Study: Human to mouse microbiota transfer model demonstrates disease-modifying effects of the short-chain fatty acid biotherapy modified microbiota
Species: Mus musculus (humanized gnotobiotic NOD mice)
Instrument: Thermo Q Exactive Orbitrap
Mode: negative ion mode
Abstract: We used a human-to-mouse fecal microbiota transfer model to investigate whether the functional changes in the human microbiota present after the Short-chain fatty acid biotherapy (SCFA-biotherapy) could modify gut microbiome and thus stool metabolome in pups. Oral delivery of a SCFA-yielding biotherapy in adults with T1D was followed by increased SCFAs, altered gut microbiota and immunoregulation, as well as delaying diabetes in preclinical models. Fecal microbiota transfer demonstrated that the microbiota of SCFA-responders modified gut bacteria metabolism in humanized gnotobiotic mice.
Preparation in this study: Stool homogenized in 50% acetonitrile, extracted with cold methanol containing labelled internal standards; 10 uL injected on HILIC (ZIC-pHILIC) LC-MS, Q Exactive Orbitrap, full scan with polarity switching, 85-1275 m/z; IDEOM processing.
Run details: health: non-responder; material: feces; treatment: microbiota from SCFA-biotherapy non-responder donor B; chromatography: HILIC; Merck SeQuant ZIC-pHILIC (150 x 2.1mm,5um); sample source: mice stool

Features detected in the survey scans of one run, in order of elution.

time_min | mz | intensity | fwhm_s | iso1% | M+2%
10.96 | 397.161 | 1.7e6 | 27 | 22 | -
10.96 | 130.051 | 7.7e5 | 29 | - | -
10.96 | 138.020 | 4.7e5 | 22 | - | -
10.96 | 366.138 | 4.6e5 | 15 | - | -
10.96 | 114.020 | 3.7e5 | 18 | - | -
10.96 | 358.149 | 3.6e5 | 6 | - | -
10.96 | 384.130 | 3.2e5 | 13 | - | -
10.97 | 317.135 | 2.0e6 | 16 | 16 | -
10.97 | 256.094 | 1.8e6 | 17 | 12 | -
10.97 | 166.054 | 1.5e6 | 228 | - | -
10.97 | 265.093 | 1.0e6 | 54 | - | -
10.97 | 257.078 | 4.9e5 | 14 | - | -
10.97 | 346.114 | 4.7e5 | 46 | - | -
10.99 | 264.074 | 6.9e5 | 30 | - | -
10.99 | 255.109 | 5.7e5 | 15 | - | -
10.99 | 325.114 | 4.9e5 | 15 | - | -
10.99 | 513.328 | 3.7e5 | 147 | - | -
10.99 | 261.098 | 3.2e5 | 43 | - | -
11.00 | 227.004 | 2.9e6 | 12 | - | -
11.00 | 175.025 | 1.1e6 | 16 | - | -
11.00 | 323.077 | 9.5e5 | 14 | - | -
11.00 | 135.066 | 8.4e5 | 29 | - | -
11.02 | 249.005 | 8.9e5 | 18 | - | -
11.02 | 351.156 | 7.0e5 | 32 | - | -
11.02 | 382.172 | 4.9e5 | 15 | - | -
11.02 | 163.040 | 4.1e5 | 17 | - | -
11.02 | 514.121 | 4.1e5 | 10 | - | -
11.02 | 270.110 | 3.9e5 | 14 | - | -
11.02 | 197.022 | 3.7e5 | 16 | - | -
11.02 | 216.051 | 3.6e5 | 15 | - | -
11.02 | 150.042 | 3.5e5 | 8 | - | -
11.02 | 180.067 | 3.2e5 | 16 | - | -
11.03 | 131.091 | 1.3e6 | 15 | - | -
11.03 | 254.103 | 1.1e6 | 23 | - | -
11.03 | 283.131 | 7.8e5 | 18 | - | -
11.03 | 144.030 | 6.6e5 | 16 | - | -
11.03 | 191.020 | 5.3e5 | 9 | - | -
11.03 | 341.087 | 5.1e5 | 8 | - | -
11.03 | 225.038 | 4.9e5 | 18 | - | -
11.03 | 173.009 | 4.4e5 | 11 | - | -
11.03 | 369.141 | 4.4e5 | 18 | - | -
11.03 | 283.094 | 4.3e5 | 16 | - | -
11.03 | 516.158 | 4.2e5 | 10 | - | -
11.05 | 234.052 | 6.8e5 | 15 | - | -
11.05 | 241.083 | 4.8e5 | 20 | - | -
11.06 | 185.045 | 2.7e6 | 18 | 11 | -
11.06 | 276.074 | 1.3e6 | 16 | - | -
11.06 | 309.145 | 4.6e5 | 15 | - | -
11.06 | 390.151 | 4.1e5 | 20 | - | -
11.08 | 279.098 | 1.1e6 | 17 | - | -
11.08 | 385.172 | 5.1e5 | 22 | - | -
11.08 | 211.072 | 4.9e5 | 19 | - | -
11.08 | 251.023 | 4.1e5 | 15 | - | -
11.08 | 227.104 | 3.9e5 | 17 | - | -
11.08 | 413.108 | 3.8e5 | 26 | - | -
11.08 | 137.024 | 3.7e5 | 16 | - | -
11.09 | 176.056 | 1.6e6 | 24 | - | -
11.09 | 515.155 | 1.4e6 | 14 | - | -
11.09 | 261.134 | 1.1e6 | 16 | - | -
11.09 | 226.986 | 1.0e6 | 11 | - | -
11.09 | 565.119 | 1.0e6 | 20 | - | -
11.09 | 282.056 | 8.0e5 | 32 | - | -
11.11 | 227.067 | 7.9e5 | 6 | - | -
11.11 | 292.104 | 5.0e5 | 31 | - | -
11.11 | 301.141 | 3.4e5 | 14 | - | -
11.11 | 402.140 | 3.3e5 | 7 | - | -
11.12 | 174.077 | 2.9e6 | 16 | - | -
11.12 | 154.051 | 1.1e6 | 26 | - | -
11.12 | 252.088 | 9.7e5 | 46 | - | -
11.12 | 181.060 | 7.6e5 | 15 | - | -
11.12 | 431.119 | 7.6e5 | 47 | - | -
11.12 | 285.061 | 7.0e5 | 32 | - | -
11.12 | 275.113 | 4.4e5 | 14 | - | -
11.12 | 434.177 | 3.9e5 | 21 | - | -
11.12 | 306.092 | 3.6e5 | 42 | - | -
11.12 | 250.072 | 3.5e5 | 26 | - | -
11.12 | 243.061 | 3.4e5 | 18 | - | -
11.12 | 314.088 | 3.4e5 | 28 | - | -
11.12 | 215.075 | 3.2e5 | 11 | - | -
11.14 | 204.030 | 1.2e6 | 14 | - | -
11.14 | 336.108 | 7.6e5 | 14 | - | -
11.14 | 204.060 | 5.6e5 | 15 | - | -
11.14 | 206.950 | 3.3e5 | 8 | - | -
11.14 | 330.118 | 3.3e5 | 9 | - | -
11.15 | 191.083 | 1.2e6 | 15 | - | -
11.15 | 296.100 | 8.7e5 | 30 | - | -
11.15 | 332.077 | 8.3e5 | 17 | - | -
11.15 | 277.129 | 7.1e5 | 21 | - | -
11.15 | 197.082 | 6.2e5 | 46 | - | -
11.15 | 259.071 | 5.1e5 | 14 | - | -
11.15 | 171.077 | 4.1e5 | 24 | - | -
11.15 | 360.128 | 3.7e5 | 70 | - | -
11.15 | 566.122 | 3.4e5 | 10 | - | -
11.17 | 89.024 | 1.7e6 | 10 | - | -
11.17 | 137.036 | 1.3e6 | 18 | - | -
11.17 | 179.082 | 1.2e6 | 18 | - | -
11.17 | 267.097 | 1.2e6 | 28 | - | -
11.17 | 467.140 | 7.3e5 | 35 | - | -
11.17 | 223.082 | 3.5e5 | 105 | - | -
11.18 | 309.107 | 2.7e6 | 17 | 14 | -
11.18 | 239.104 | 1.9e6 | 18 | - | -
11.18 | 260.077 | 1.5e6 | 22 | - | -
11.18 | 513.139 | 6.3e5 | 14 | - | -
11.18 | 207.086 | 5.3e5 | 26 | - | -
11.18 | 510.193 | 4.6e5 | 10 | - | -
11.18 | 189.077 | 4.5e5 | 26 | - | -
11.18 | 455.097 | 4.2e5 | 15 | - | -
11.18 | 303.144 | 3.4e5 | 46 | - | -
11.20 | 244.045 | 2.8e6 | 16 | - | -
11.20 | 197.093 | 7.4e5 | 19 | - | -
11.20 | 347.114 | 5.9e5 | 28 | - | -
11.20 | 325.098 | 4.5e5 | 16 | - | -
11.20 | 184.025 | 3.8e5 | 25 | - | -
11.20 | 388.123 | 3.2e5 | 22 | - | -
11.21 | 219.051 | 1.3e6 | 25 | - | -
11.21 | 197.013 | 1.1e6 | 15 | - | -
11.21 | 350.121 | 7.0e5 | 16 | - | -
11.21 | 123.056 | 5.4e5 | 13 | - | -
11.23 | 421.135 | 3.0e6 | 30 | 22 | -
11.23 | 273.062 | 2.2e6 | 37 | - | -
11.23 | 284.045 | 1.2e6 | 13 | - | -
11.23 | 446.178 | 1.0e6 | 16 | - | -
11.23 | 266.027 | 4.3e5 | 13 | - | -
11.23 | 295.130 | 3.6e5 | 22 | - | -
11.23 | 326.124 | 3.5e5 | 20 | - | -
11.23 | 266.067 | 3.4e5 | 42 | - | -
11.23 | 445.135 | 3.3e5 | 12 | - | -
11.24 | 157.051 | 1.7e6 | 25 | - | -
11.24 | 244.082 | 1.3e6 | 71 | - | -
11.24 | 291.073 | 6.1e5 | 18 | - | -
11.24 | 424.146 | 4.6e5 | 19 | - | -
11.24 | 323.123 | 4.3e5 | 18 | - | -
11.24 | 222.041 | 3.3e5 | 13 | - | -
11.26 | 178.073 | 1.4e6 | 15 | - | -
11.26 | 167.002 | 9.2e5 | 13 | - | -
11.26 | 468.148 | 5.3e5 | 20 | 45 | -
11.26 | 281.113 | 4.1e5 | 37 | - | -
11.26 | 161.082 | 3.6e5 | 24 | - | -
11.26 | 370.114 | 3.2e5 | 24 | - | -
11.27 | 319.062 | 1.1e6 | 18 | - | -
11.27 | 153.019 | 7.0e5 | 17 | - | -
11.27 | 217.119 | 6.9e5 | 14 | - | -
11.27 | 212.068 | 6.8e5 | 17 | - | -
11.27 | 180.028 | 6.5e5 | 17 | - | -
11.27 | 273.080 | 3.9e5 | 21 | - | -
11.29 | 159.038 | 9.2e5 | 18 | - | -
11.29 | 198.090 | 4.7e5 | 19 | - | -
11.29 | 359.098 | 3.8e5 | 36 | - | -
11.29 | 333.130 | 3.6e5 | 22 | - | -
11.29 | 297.109 | 3.6e5 | 30 | - | -
11.29 | 382.136 | 3.4e5 | 12 | - | -
11.30 | 177.077 | 3.1e6 | 18 | 7 | -
11.30 | 333.096 | 2.7e6 | 17 | 13 | -
11.30 | 281.088 | 1.1e6 | 27 | - | -
11.30 | 209.012 | 1.0e6 | 26 | - | -
11.30 | 397.186 | 6.6e5 | 16 | - | -
11.30 | 215.067 | 3.2e5 | 26 | - | -
11.32 | 128.035 | 2.0e6 | 23 | - | -
11.32 | 269.114 | 1.7e6 | 22 | - | -
11.32 | 210.077 | 1.1e6 | 16 | - | -
11.32 | 176.002 | 9.7e5 | 13 | - | -
11.32 | 361.092 | 5.9e5 | 18 | - | -
11.32 | 188.056 | 5.5e5 | 28 | - | -
11.32 | 253.071 | 5.5e5 | 48 | - | -
11.32 | 413.166 | 4.8e5 | 19 | - | -
11.33 | 171.066 | 1.6e6 | 25 | - | -
11.33 | 145.051 | 8.6e5 | 27 | - | -
11.33 | 262.072 | 4.5e5 | 17 | - | -
11.33 | 168.067 | 3.9e5 | 39 | - | -
11.35 | 189.088 | 1.5e6 | 21 | - | -
11.35 | 229.082 | 6.2e5 | 31 | - | -
11.35 | 196.028 | 3.2e5 | 12 | - | -
11.37 | 214.083 | 7.7e5 | 30 | - | -
11.37 | 282.029 | 5.8e5 | 14 | - | -
11.37 | 150.056 | 4.3e5 | 25 | - | -
11.37 | 150.041 | 3.5e5 | 26 | - | -
11.38 | 300.121 | 2.2e6 | 29 | 18 | -
11.38 | 355.101 | 7.3e5 | 25 | - | -
11.38 | 349.114 | 3.4e5 | 21 | - | -
11.38 | 399.177 | 3.4e5 | 37 | - | -
11.38 | 154.057 | 3.4e5 | 12 | - | -
11.38 | 364.124 | 3.3e5 | 63 | - | -
11.40 | 320.100 | 1.3e6 | 25 | - | -
11.40 | 292.082 | 9.1e5 | 25 | - | -
11.40 | 219.087 | 6.1e5 | 34 | - | -
11.43 | 257.067 | 1.5e6 | 24 | 10 | -
11.43 | 150.564 | 3.2e5 | 19 | - | -
11.44 | 329.086 | 4.2e5 | 43 | - | -
11.46 | 172.098 | 3.0e6 | 36 | 10 | -
11.46 | 191.056 | 1.7e6 | 53 | - | -
11.46 | 181.051 | 1.2e6 | 17 | - | -
11.46 | 302.137 | 9.6e5 | 29 | - | -
11.49 | 185.093 | 8.1e5 | 20 | - | -
11.49 | 371.097 | 5.2e5 | 23 | - | -
11.49 | 273.133 | 4.7e5 | 15 | - | -
11.49 | 219.099 | 4.4e5 | 39 | - | -
11.49 | 429.160 | 3.4e5 | 34 | - | -
11.49 | 162.049 | 3.2e5 | 34 | - | -
11.50 | 327.072 | 2.5e6 | 16 | 17 | -
11.50 | 292.050 | 2.1e6 | 16 | 12 | -
